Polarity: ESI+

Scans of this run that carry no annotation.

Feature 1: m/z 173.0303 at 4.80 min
mz,intensity
150.014,100
122.019,59
149.980,31
132.004,21
148.977,21
109.101,17
130.966,13
149.940,11
149.961,11
131.968,11
107.950,11
125.961,10
89.940,9
99.003,9
81.034,5
90.948,4
155.107,4
81.070,4
131.118,4
137.060,4
95.086,3
108.951,3

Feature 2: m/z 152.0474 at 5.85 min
mz,intensity
152.047,100
107.049,12
88.004,11
97.010,5
115.964,4
110.060,2
96.995,2
133.974,1
129.021,1
134.060,1
138.980,1
111.020,1
118.046,1
84.960,1
106.065,1

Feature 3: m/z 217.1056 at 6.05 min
mz,intensity
217.105,100
189.044,47
207.054,12
171.033,11
199.050,4
120.043,3
95.049,3
111.080,3
188.975,2
149.871,2
121.913,2

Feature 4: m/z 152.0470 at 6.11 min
mz,intensity
152.047,100
88.004,14
97.009,9
115.965,5
96.995,3
124.075,3
138.979,3
129.020,3
110.060,2
133.974,2
100.014,1
101.025,1
124.084,1
78.999,1
135.030,1
84.960,1
107.050,1
92.950,1
124.051,1

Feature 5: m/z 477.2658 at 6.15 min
mz,intensity
477.263,100
432.205,53
294.170,20
414.196,9
86.097,4
219.100,3
386.199,3
459.252,3
191.108,2
95.025,2
114.102,2

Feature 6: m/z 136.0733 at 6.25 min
mz,intensity
136.073,100
124.052,10
115.047,7
126.955,6
116.972,5
118.967,3
76.933,2
117.960,1
91.054,1
90.948,1
114.091,1
112.075,1
104.040,1
88.023,1
106.041,1
99.121,1
98.060,1
120.895,1

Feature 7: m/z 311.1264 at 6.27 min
mz,intensity
216.055,100
234.065,18
84.960,15
198.044,13
188.059,10
311.126,5
102.970,3
206.070,2
170.049,2
239.071,2

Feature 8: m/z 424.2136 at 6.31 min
mz,intensity
216.055,100
311.127,40
234.065,19
198.044,17
84.960,6
188.060,4
329.139,3

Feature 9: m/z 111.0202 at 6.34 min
mz,intensity
88.004,100
97.010,54
79.018,33
88.023,20
106.015,2

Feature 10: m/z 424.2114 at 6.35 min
mz,intensity
216.055,100
311.127,41
234.065,19
198.044,17
84.960,6
188.060,5
329.138,3

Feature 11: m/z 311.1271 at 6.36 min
mz,intensity
216.055,100
234.065,20
84.960,15
198.044,15
188.060,9
311.127,6
102.970,3
206.070,2
170.049,2

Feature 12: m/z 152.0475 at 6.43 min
mz,intensity
152.047,100
88.004,47
97.010,26
115.964,15
111.020,10
133.975,7
138.981,6
100.014,5
96.995,4
129.021,4
110.060,4
78.999,3
101.025,1
79.018,1
134.060,1
124.076,1

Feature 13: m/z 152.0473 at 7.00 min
mz,intensity
152.047,100
88.004,41
97.010,21
115.964,11
133.975,8
88.023,7
111.020,6
138.980,5
110.060,3
129.021,3
78.999,3
100.014,2
116.972,1
106.015,1
79.018,1

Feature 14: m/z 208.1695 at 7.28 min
mz,intensity
208.170,100
84.960,50
143.997,23
102.970,11
125.986,9
120.981,5
149.060,2
162.007,2
190.108,1
167.012,1

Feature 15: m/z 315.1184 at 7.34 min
mz,intensity
149.060,100
133.065,23
105.034,19

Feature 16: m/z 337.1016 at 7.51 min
mz,intensity
337.105,100
263.207,2
219.169,2
279.118,1
136.132,1
198.862,1
87.991,1

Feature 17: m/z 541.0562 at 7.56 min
mz,intensity
156.011,100
271.032,65
108.044,18
92.049,10
116.028,4

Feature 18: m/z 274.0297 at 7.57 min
mz,intensity
157.015,100
159.010,98
158.007,73
109.048,70
156.011,66
108.044,57
274.030,42
93.053,31
92.049,26
111.063,9
110.060,6
116.028,4
118.023,4

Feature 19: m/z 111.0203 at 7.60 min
mz,intensity
88.004,100
97.010,47
79.018,19
88.023,13
106.015,3

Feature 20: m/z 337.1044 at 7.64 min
mz,intensity
337.105,100
319.152,12
319.188,1
287.172,1
142.185,1
95.086,1
217.037,1
312.956,1
115.909,1
83.016,1
243.136,1

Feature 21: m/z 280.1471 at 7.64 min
mz,intensity
280.150,100
113.060,32
91.054,11
181.101,8
112.051,5
188.082,3
100.051,2
245.137,2
166.078,1

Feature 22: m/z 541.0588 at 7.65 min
mz,intensity
156.012,100
271.032,86
108.044,19
92.049,6
184.007,2
299.025,2

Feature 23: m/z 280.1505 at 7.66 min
mz,intensity
280.151,100
113.060,34
219.175,17
91.054,6
234.065,3
181.101,3
245.138,2
239.090,1
188.082,1
216.054,1
112.050,1
225.803,1
95.085,1
262.218,1
77.973,1
154.824,1

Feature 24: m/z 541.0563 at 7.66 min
mz,intensity
156.011,100
271.032,63
108.045,12
92.050,4
89.060,3
299.027,3
413.983,3
354.879,3
91.126,2
296.156,2

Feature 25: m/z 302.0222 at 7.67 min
mz,intensity
263.980,100
302.025,99
240.965,64
185.010,64
187.005,55
186.001,34
149.054,34
184.006,33
121.048,28
137.043,26
148.051,23
136.039,22
120.044,18
258.975,18
281.991,15
242.944,15
116.028,14
118.023,13
94.037,13
139.058,13
93.034,13
138.055,8

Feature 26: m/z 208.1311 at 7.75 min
mz,intensity
84.960,100
143.997,37
102.970,21
208.132,19
125.986,14
120.981,9
162.007,5
149.060,5
190.108,4

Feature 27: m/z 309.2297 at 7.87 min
mz,intensity
220.178,100
219.175,25
117.091,11
90.055,10
204.146,3
291.157,3

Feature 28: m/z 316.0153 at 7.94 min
mz,intensity
316.015,100
185.010,85
184.006,57
137.043,24
148.051,21
121.048,20
136.039,20
149.054,19
120.044,17
132.014,12
93.034,12
150.063,10
187.005,10
94.037,10
139.059,9
138.055,9
186.001,8
108.045,6
250.038,6
109.048,5
133.018,5
105.034,2

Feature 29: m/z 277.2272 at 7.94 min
mz,intensity
219.175,100
277.227,17
233.191,10
129.052,7
203.143,4
192.108,4

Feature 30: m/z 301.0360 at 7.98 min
mz,intensity
285.009,100
268.978,48
202.964,12
266.999,7
90.947,4
220.975,3
196.018,3
85.029,3
154.008,3
136.953,3
283.030,3
242.024,3
221.059,2
198.034,2
155.987,2

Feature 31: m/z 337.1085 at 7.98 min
mz,intensity
337.105,100
286.009,32
302.042,12
269.979,8
304.020,7
284.030,4
285.009,2
320.061,2
220.178,1
219.139,1
319.186,1
267.999,1
319.150,1
296.117,1
199.111,1
277.258,1
107.077,1
176.047,1
246.137,1

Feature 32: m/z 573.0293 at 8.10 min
mz,intensity
156.011,100
287.017,59
108.044,25
158.007,21
92.049,10
285.021,9
289.014,8
157.015,6
132.014,3
288.020,3
286.024,3
110.060,2

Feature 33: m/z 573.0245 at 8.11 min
mz,intensity
156.011,100
287.017,64
108.044,24
158.007,22
285.021,9
92.050,9
289.015,7
157.015,4
288.021,3
110.060,2
286.023,2

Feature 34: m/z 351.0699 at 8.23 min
mz,intensity
351.069,100
156.011,83
271.032,60
196.065,38
219.175,18
108.044,17
276.022,12
116.028,10
195.057,5
258.011,5
92.050,5
333.208,5
306.136,4
177.974,3
293.137,3
310.095,3
123.081,3
159.117,3
220.179,2
101.060,2
99.044,2

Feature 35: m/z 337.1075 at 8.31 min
mz,intensity
337.104,100
286.010,73
302.041,21
269.978,17
101.060,13
304.021,11
284.031,9
285.010,6
182.050,3
319.190,2
268.001,2
319.153,2
163.148,2
99.044,2
107.086,2
259.168,1

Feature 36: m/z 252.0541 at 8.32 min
mz,intensity
161.012,100
143.002,27
179.023,19
124.991,4
229.038,4
184.028,3
247.049,3

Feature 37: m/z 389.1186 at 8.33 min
mz,intensity
131.008,100
217.045,81
217.081,4

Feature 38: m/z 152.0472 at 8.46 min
mz,intensity
152.047,100
88.004,66
97.010,41
115.964,20
88.023,16
111.020,11
133.975,10
138.980,9
100.015,6
78.999,6
79.018,5
116.972,3
129.020,3

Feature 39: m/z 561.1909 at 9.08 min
mz,intensity
217.045,100
131.008,81
303.081,73
281.098,3

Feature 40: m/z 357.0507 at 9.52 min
mz,intensity
91.057,100
342.997,31
324.986,14
282.279,6
357.056,3
341.019,3
256.234,2
95.085,2
327.194,2
93.036,2

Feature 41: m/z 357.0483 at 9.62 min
mz,intensity
91.057,100
342.997,31
324.986,12
304.198,11
114.074,4
341.019,4
93.037,3
264.168,3
246.157,3
286.188,3
109.101,2
322.211,2
276.203,2

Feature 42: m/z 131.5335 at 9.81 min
mz,intensity
88.004,100
97.010,54
115.964,32
116.972,7
86.096,5
111.020,3
79.018,3
87.004,3
78.999,2
106.015,2
113.964,2
100.014,2

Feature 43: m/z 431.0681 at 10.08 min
mz,intensity
344.977,100
91.057,84
133.065,24
415.037,19
145.061,6
326.964,4
114.073,3
106.050,3
93.037,3
298.276,2
326.270,2
399.007,2

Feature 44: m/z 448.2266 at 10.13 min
mz,intensity
133.065,100
297.133,34
155.070,20
279.122,9
151.076,5
81.034,4
107.085,3
129.055,3
111.044,2
83.049,2

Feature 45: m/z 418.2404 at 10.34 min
mz,intensity
331.130,100
387.193,45
175.016,34
83.049,11
275.068,11
231.078,7
347.973,4
101.060,4
91.058,3
227.047,2

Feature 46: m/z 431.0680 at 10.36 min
mz,intensity
344.977,100
91.057,81
133.065,22
415.037,20
326.964,4
332.134,3
114.073,3
93.037,2
399.006,2

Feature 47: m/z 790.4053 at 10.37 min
mz,intensity
387.193,100
331.130,99
175.015,19
275.067,8
231.078,5
83.049,5
101.060,2

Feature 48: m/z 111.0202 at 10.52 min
mz,intensity
88.004,100
97.010,52
87.004,3
79.018,2
106.015,2

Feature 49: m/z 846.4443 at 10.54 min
mz,intensity
119.086,100
135.080,28
415.212,22
281.138,5
107.086,5
147.065,3
129.055,3
111.044,2

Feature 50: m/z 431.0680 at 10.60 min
mz,intensity
344.977,100
91.057,80
415.037,19
326.965,3
93.037,3
114.073,3
133.065,2
167.055,2

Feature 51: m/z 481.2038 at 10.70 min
mz,intensity
481.204,100
309.130,35
281.099,31
395.168,21
195.063,21
295.114,20
223.094,12
381.153,12
209.078,11
367.136,5
241.162,4
87.044,2
253.161,1
170.118,1
107.085,1

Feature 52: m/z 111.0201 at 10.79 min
mz,intensity
88.004,100
97.010,54
106.015,3
87.004,3

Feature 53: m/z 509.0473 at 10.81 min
mz,intensity
91.057,100
475.003,29
369.024,13
491.036,7
93.037,5
114.073,4
493.012,4
458.972,3
418.996,2
75.026,2

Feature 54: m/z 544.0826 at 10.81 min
mz,intensity
91.057,100
475.003,58
491.035,53
493.015,7
418.995,7
458.974,5
509.044,4
114.073,4
93.037,3
417.016,3

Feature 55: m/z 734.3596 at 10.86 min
mz,intensity
155.070,100
118.086,40
184.073,12
734.363,11
241.107,10
217.045,5
259.117,4
327.144,4
87.044,4
173.080,3
320.219,3
131.008,3
492.470,2
97.963,2
389.118,2

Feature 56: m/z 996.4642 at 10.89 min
mz,intensity
155.070,100
83.049,27
169.086,14
241.107,13
87.044,12
259.117,11
173.081,10
345.155,8
255.123,5
101.060,4
327.144,3
431.191,3
273.133,2
359.170,2

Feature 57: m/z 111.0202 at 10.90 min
mz,intensity
88.004,100
97.010,54
87.004,4
106.015,3

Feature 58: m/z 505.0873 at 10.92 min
mz,intensity
418.995,100
91.057,44
167.055,32
402.964,14
400.984,12
149.045,11
489.053,4
344.977,2
447.347,2

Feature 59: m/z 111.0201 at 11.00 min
mz,intensity
88.004,100
97.010,56
87.004,3
106.015,2

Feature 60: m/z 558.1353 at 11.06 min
mz,intensity
418.995,100
91.057,48
489.055,34
223.064,30
359.029,30
225.043,29
167.055,25
415.037,18
344.977,17
299.061,15
285.009,15
400.984,11
357.049,7
149.045,7
227.022,7
301.041,6
402.964,6
342.997,4
268.978,4
447.347,3
505.088,3
283.030,3
